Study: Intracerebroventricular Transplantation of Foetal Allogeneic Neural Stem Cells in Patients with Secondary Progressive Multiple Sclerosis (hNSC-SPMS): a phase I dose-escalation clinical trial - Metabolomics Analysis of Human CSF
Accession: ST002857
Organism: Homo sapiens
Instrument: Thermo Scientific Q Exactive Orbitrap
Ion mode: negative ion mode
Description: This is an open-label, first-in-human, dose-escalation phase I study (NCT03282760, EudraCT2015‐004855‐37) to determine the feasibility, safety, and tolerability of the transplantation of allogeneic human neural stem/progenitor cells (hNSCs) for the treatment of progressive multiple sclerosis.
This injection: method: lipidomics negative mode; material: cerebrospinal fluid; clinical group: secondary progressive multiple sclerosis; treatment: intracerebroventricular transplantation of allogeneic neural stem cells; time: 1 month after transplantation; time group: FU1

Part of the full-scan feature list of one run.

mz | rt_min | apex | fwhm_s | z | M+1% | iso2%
296.5110 | 1.90 | 2.6e4 | 6 | - | - | -
351.0520 | 1.90 | 1.9e4 | 7 | - | - | -
283.9945 | 1.90 | 1.4e4 | 5 | - | - | -
192.1023 | 1.90 | 1.1e4 | 10 | - | - | -
157.7893 | 1.90 | 1.0e4 | 4 | - | - | -
156.9799 | 1.90 | 9.6e3 | 8 | - | - | -
277.1842 | 1.91 | 8.1e4 | 15 | 1 | 19 | -
313.6562 | 1.91 | 6.0e4 | 4 | 1 | 21 | -
349.0555 | 1.91 | 4.0e4 | 7 | - | - | -
302.0229 | 1.91 | 2.6e4 | 8 | - | - | -
374.0995 | 1.91 | 2.5e4 | 7 | - | - | -
281.2489 | 1.91 | 2.2e4 | 39 | - | - | -
333.2282 | 1.91 | 1.5e4 | 2 | - | - | -
244.1554 | 1.91 | 1.3e4 | 25 | - | - | -
303.0209 | 1.91 | 1.3e4 | 3 | - | - | -
214.1889 | 1.91 | 1.3e4 | 16 | - | - | -
287.9943 | 1.91 | 1.2e4 | 5 | - | - | -
135.0441 | 1.91 | 1.0e4 | 4 | - | - | -
168.0769 | 1.91 | 9.3e3 | 11 | - | - | -
273.1361 | 1.91 | 8.5e3 | 4 | - | - | -
312.5069 | 1.92 | 3.4e4 | 4 | - | - | -
296.5182 | 1.92 | 2.3e4 | 6 | - | - | -
499.0721 | 1.92 | 1.6e4 | 5 | - | - | -
243.0355 | 1.92 | 1.4e4 | 7 | - | - | -
377.0220 | 1.92 | 1.3e4 | 4 | - | - | -
526.0908 | 1.92 | 1.2e4 | 5 | - | - | -
169.0860 | 1.92 | 1.1e4 | 10 | - | - | -
184.0094 | 1.92 | 9.6e3 | 6 | - | - | -
323.1870 | 1.93 | 1.9e4 | 4 | - | - | -
489.2491 | 1.93 | 1.6e4 | 8 | - | - | -
168.0017 | 1.93 | 1.5e4 | 13 | - | - | -
249.1354 | 1.93 | 1.4e4 | 7 | - | - | -
466.1112 | 1.93 | 1.3e4 | 4 | - | - | -
746.1385 | 1.93 | 1.3e4 | 2 | - | - | -
281.0158 | 1.93 | 1.1e4 | 4 | - | - | -
376.9878 | 1.94 | 1.9e4 | 18 | - | - | -
287.1517 | 1.94 | 9.3e3 | 5 | - | - | -
186.1573 | 1.94 | 9.3e3 | 10 | - | - | -
270.2522 | 1.94 | 9.1e3 | 3 | - | - | -
499.0904 | 1.94 | 2.1e4 | 28 | - | - | -
335.9753 | 1.94 | 1.2e4 | 6 | - | - | -
264.9834 | 1.95 | 1.4e4 | 5 | - | - | -
393.9628 | 1.95 | 1.1e4 | 5 | - | - | -
171.0660 | 1.95 | 7.3e3 | 2 | - | - | -
391.0195 | 1.96 | 3.9e4 | 3 | - | - | -
145.0759 | 1.96 | 1.2e4 | 24 | - | - | -
375.1814 | 1.96 | 9.2e3 | 3 | - | - | -
307.1916 | 1.97 | 7.5e4 | 4 | - | - | -
231.1346 | 1.97 | 2.0e4 | 40 | - | - | -
242.1395 | 1.97 | 1.8e4 | 37 | - | - | -
247.1701 | 1.97 | 1.6e4 | 4 | - | - | -
478.2526 | 1.97 | 1.4e4 | 11 | - | - | -
313.1647 | 1.97 | 1.3e4 | 9 | - | - | -
238.1446 | 1.97 | 1.1e4 | 9 | - | - | -
310.1777 | 1.97 | 1.7e4 | 24 | - | - | -
255.1714 | 1.97 | 1.5e4 | 2 | - | - | -
409.2363 | 1.97 | 1.4e4 | 2 | - | - | -
377.0387 | 1.97 | 1.3e4 | 7 | - | - | -
169.0609 | 1.97 | 9.5e3 | 5 | - | - | -
152.9671 | 1.98 | 8.0e4 | 4 | - | - | -
239.0231 | 1.98 | 4.6e4 | 12 | - | - | -
209.0303 | 1.98 | 4.5e4 | 3 | - | - | -
280.9819 | 1.98 | 4.1e4 | 4 | - | - | -
309.1746 | 1.98 | 3.7e4 | 6 | - | - | -
133.9847 | 1.98 | 3.4e4 | 3 | - | - | -
504.0358 | 1.98 | 3.2e4 | 4 | - | - | -
345.0681 | 1.98 | 2.9e4 | 5 | - | - | -
281.9799 | 1.98 | 2.8e4 | 5 | - | - | -
169.0158 | 1.98 | 2.7e4 | 2 | - | - | -
259.1195 | 1.98 | 2.4e4 | 9 | - | - | -
270.2155 | 1.98 | 2.1e4 | 36 | - | - | -
135.0444 | 1.98 | 1.2e4 | 2 | - | - | -
469.0876 | 1.99 | 1.2e5 | 3 | 1 | 46 | -
247.0438 | 1.99 | 8.9e4 | 3 | - | - | -
210.0658 | 1.99 | 8.4e4 | 3 | - | - | -
211.0634 | 1.99 | 8.0e4 | 4 | - | - | -
247.0312 | 1.99 | 7.8e4 | 3 | - | - | -
387.0974 | 1.99 | 7.8e4 | 4 | 1 | 33 | -
225.0615 | 1.99 | 6.1e4 | 5 | - | - | -
169.0337 | 1.99 | 5.8e4 | 3 | - | - | -
210.0703 | 1.99 | 4.8e4 | 5 | - | - | -
179.0193 | 1.99 | 4.0e4 | 3 | - | - | -
147.0292 | 1.99 | 3.4e4 | 5 | - | - | -
168.0188 | 1.99 | 3.3e4 | 4 | - | - | -
151.9873 | 1.99 | 3.2e4 | 4 | - | - | -
194.0929 | 1.99 | 2.2e4 | 8 | - | - | -
237.1242 | 1.99 | 2.2e4 | 40 | - | - | -
551.0907 | 1.99 | 2.1e4 | 2 | - | - | -
165.2621 | 2.00 | 7.3e4 | 4 | - | - | -
581.0490 | 2.00 | 5.5e4 | 3 | - | - | -
579.0704 | 2.00 | 3.9e4 | 3 | - | - | -
238.9688 | 2.00 | 3.6e4 | 38 | - | - | -
193.0352 | 2.00 | 3.6e4 | 4 | - | - | -
429.0187 | 2.00 | 3.4e4 | 6 | - | - | -
315.0220 | 2.00 | 3.3e4 | 6 | - | - | -
186.1128 | 2.00 | 3.2e4 | 34 | - | - | -
200.1730 | 2.00 | 2.8e4 | 9 | - | - | -
267.1716 | 2.00 | 2.6e4 | 19 | - | - | -
488.1082 | 2.00 | 2.5e4 | 5 | - | - | -
527.0203 | 2.00 | 2.4e4 | 5 | - | - | -
223.0816 | 2.00 | 2.3e4 | 36 | - | - | -
251.1401 | 2.00 | 1.9e4 | 34 | - | - | -
374.9922 | 2.00 | 1.6e4 | 29 | - | - | -
226.9865 | 2.01 | 1.2e5 | 3 | - | - | -
319.0332 | 2.01 | 1.2e5 | 3 | - | - | -
304.9645 | 2.01 | 1.2e5 | 3 | - | - | -
595.1014 | 2.01 | 8.8e4 | 3 | 1 | 34 | -
429.0468 | 2.01 | 8.4e4 | 3 | 1 | 27 | -
509.0093 | 2.01 | 8.2e4 | 3 | 1 | 51 | -
454.0687 | 2.01 | 7.9e4 | 4 | 1 | 27 | -
173.0242 | 2.01 | 7.6e4 | 6 | - | - | -
244.9973 | 2.01 | 7.4e4 | 3 | - | - | -
179.9041 | 2.01 | 7.3e4 | 6 | - | - | -
419.0505 | 2.01 | 7.0e4 | 4 | - | - | -
471.0662 | 2.01 | 6.8e4 | 3 | 1 | 47 | 44
744.1393 | 2.01 | 6.1e4 | 4 | - | - | -
208.9754 | 2.01 | 5.7e4 | 3 | - | - | -
479.1082 | 2.01 | 5.2e4 | 3 | - | - | -
457.0643 | 2.01 | 4.7e4 | 3 | - | - | -
397.0662 | 2.01 | 4.6e4 | 6 | - | - | -
367.2125 | 2.01 | 4.6e4 | 6 | - | - | -
287.0447 | 2.01 | 4.6e4 | 3 | - | - | -
507.1391 | 2.01 | 4.5e4 | 3 | - | - | -
154.9463 | 2.01 | 4.2e4 | 3 | - | - | -
228.9658 | 2.01 | 4.1e4 | 3 | - | - | -
505.0178 | 2.01 | 3.7e4 | 3 | - | - | -
506.0157 | 2.01 | 3.5e4 | 3 | - | - | -
746.1383 | 2.01 | 3.3e4 | 4 | - | - | -
473.1087 | 2.01 | 3.3e4 | 5 | - | - | -
158.8576 | 2.01 | 2.2e4 | 6 | - | - | -
196.0972 | 2.01 | 2.1e4 | 19 | - | - | -
431.0877 | 2.01 | 2.1e4 | 5 | - | - | -
279.1638 | 2.01 | 2.0e4 | 8 | - | - | -
341.2079 | 2.01 | 1.9e4 | 21 | - | - | -
508.0488 | 2.01 | 1.9e4 | 4 | - | - | -
227.9861 | 2.01 | 1.9e4 | 4 | - | - | -
156.1019 | 2.01 | 1.6e4 | 33 | - | - | -
157.7896 | 2.01 | 1.6e4 | 5 | - | - | -
200.1285 | 2.01 | 1.5e4 | 28 | - | - | -
159.9447 | 2.02 | 1.1e5 | 6 | - | - | -
316.0578 | 2.02 | 8.6e4 | 5 | - | - | -
389.8768 | 2.02 | 7.7e4 | 3 | - | - | -
388.2734 | 2.02 | 7.7e4 | 3 | - | - | -
137.0263 | 2.02 | 4.4e4 | 7 | - | - | -
493.1239 | 2.02 | 2.7e4 | 7 | - | - | -
279.1716 | 2.02 | 2.7e4 | 14 | - | - | -
221.1542 | 2.02 | 2.6e4 | 14 | - | - | -
465.0928 | 2.02 | 2.1e4 | 2 | - | - | -
178.5020 | 2.02 | 1.8e4 | 7 | - | - | -
272.1505 | 2.02 | 1.8e4 | 6 | - | - | -
132.0442 | 2.02 | 1.6e4 | 43 | - | - | -
252.1604 | 2.02 | 1.5e4 | 3 | - | - | -
298.2473 | 2.02 | 1.5e4 | 8 | - | - | -
277.1559 | 2.02 | 1.1e4 | 4 | - | - | -
430.0168 | 2.03 | 3.4e4 | 5 | - | - | -
353.2006 | 2.03 | 3.2e4 | 5 | - | - | -
216.1236 | 2.03 | 2.4e4 | 34 | - | - | -
301.0317 | 2.03 | 1.9e4 | 5 | - | - | -
131.0602 | 2.03 | 1.8e4 | 8 | - | - | -
287.9945 | 2.03 | 1.8e4 | 12 | - | - | -
156.9800 | 2.03 | 1.7e4 | 11 | - | - | -
432.3050 | 2.04 | 4.1e4 | 5 | - | - | -
216.1138 | 2.04 | 1.7e4 | 3 | - | - | -
236.1041 | 2.04 | 1.3e4 | 5 | - | - | -
135.0471 | 2.04 | 1.0e5 | 3 | - | - | -
235.1448 | 2.04 | 1.9e4 | 39 | - | - | -
192.1023 | 2.04 | 1.4e4 | 2 | - | - | -
179.0930 | 2.04 | 1.3e4 | 4 | - | - | -
292.2035 | 2.05 | 2.1e4 | 5 | - | - | -
253.1556 | 2.05 | 1.8e4 | 10 | - | - | -
187.0870 | 2.05 | 1.6e4 | 9 | - | - | -
229.1091 | 2.05 | 1.4e4 | 13 | - | - | -
360.0483 | 2.06 | 1.4e4 | 3 | - | - | -
264.1354 | 2.06 | 1.4e4 | 2 | - | - | -
233.1544 | 2.06 | 1.0e5 | 5 | - | - | -
228.1237 | 2.06 | 2.2e4 | 40 | - | - | -
508.1215 | 2.06 | 2.0e4 | 37 | - | - | -
250.1196 | 2.06 | 1.6e4 | 10 | - | - | -
133.0395 | 2.06 | 1.5e4 | 7 | - | - | -
164.9807 | 2.06 | 1.2e4 | 3 | - | - | -
291.2005 | 2.07 | 6.3e4 | 7 | - | - | -
202.0288 | 2.07 | 5.1e4 | 8 | - | - | -
329.0733 | 2.07 | 2.5e4 | 9 | - | - | -
247.1702 | 2.07 | 2.1e4 | 5 | - | - | -
270.1462 | 2.07 | 2.0e4 | 10 | - | - | -
165.1020 | 2.07 | 2.0e4 | 9 | - | - | -
239.2014 | 2.07 | 1.9e4 | 15 | - | - | -
126.9037 | 2.07 | 1.8e4 | 19 | - | - | -
260.1405 | 2.07 | 1.8e4 | 2 | - | - | -
284.1696 | 2.07 | 1.7e4 | 8 | - | - | -
250.1448 | 2.07 | 1.6e4 | 19 | - | - | -
321.2105 | 2.07 | 1.4e4 | 3 | - | - | -
376.9879 | 2.07 | 1.4e4 | 9 | - | - | -
191.0931 | 2.07 | 1.3e4 | 10 | - | - | -
211.1700 | 2.07 | 1.1e4 | 3 | - | - | -
236.1401 | 2.08 | 4.1e4 | 49 | - | - | -
252.1352 | 2.08 | 9.8e3 | 3 | - | - | -
167.0897 | 2.09 | 2.3e4 | 34 | - | - | -
281.1872 | 2.09 | 1.4e4 | 3 | - | - | -
238.9896 | 2.09 | 1.3e4 | 4 | - | - | -
